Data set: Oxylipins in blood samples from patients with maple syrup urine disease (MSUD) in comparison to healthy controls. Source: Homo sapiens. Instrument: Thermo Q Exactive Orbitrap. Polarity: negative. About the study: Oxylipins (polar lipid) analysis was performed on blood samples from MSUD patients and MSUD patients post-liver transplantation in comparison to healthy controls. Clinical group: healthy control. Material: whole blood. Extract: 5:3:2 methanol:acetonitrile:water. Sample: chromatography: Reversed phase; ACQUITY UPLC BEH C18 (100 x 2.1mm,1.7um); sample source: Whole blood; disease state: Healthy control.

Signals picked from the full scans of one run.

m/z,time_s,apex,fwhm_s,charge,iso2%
138.030,98,1.9e5,24,-,-
168.113,98,1.8e5,57,-,-
120.019,98,1.6e5,24,-,-
209.104,98,1.5e5,23,-,-
218.093,98,1.3e5,33,-,-
195.088,98,1.2e5,34,-,-
193.109,98,1.2e5,58,-,-
135.019,98,1.0e5,23,-,-
228.099,98,9.8e4,26,-,-
209.093,98,9.8e4,42,-,-
238.120,98,9.7e4,39,-,-
227.104,98,9.0e4,35,-,-
127.050,99,6.9e5,61,-,-
206.093,99,3.7e5,60,-,-
254.067,99,2.3e5,10,-,-
550.244,99,1.5e5,5,-,-
146.960,99,4.7e5,61,-,-
532.198,99,2.6e5,12,-,-
449.205,99,1.5e5,4,-,-
135.066,99,1.3e5,29,-,-
194.093,99,5.1e5,32,-,-
167.082,99,4.8e5,61,-,-
168.077,99,3.9e5,60,-,-
202.108,99,3.3e5,13,-,-
201.087,99,2.1e5,58,-,-
156.077,99,1.4e5,45,-,-
149.035,99,1.2e5,27,-,-
181.061,99,1.1e5,45,-,-
260.115,99,1.0e5,24,-,-
186.929,99,9.8e4,38,-,-
218.082,100,9.8e4,6,-,-
222.088,102,2.8e5,32,-,-
119.034,102,2.7e5,22,-,-
178.061,102,2.7e5,26,-,-
160.051,102,2.6e5,27,-,-
127.014,102,1.8e5,82,-,-
212.104,102,1.7e5,32,-,-
205.073,102,1.5e5,25,-,-
230.104,102,1.2e5,32,-,-
184.072,102,1.2e5,34,-,-
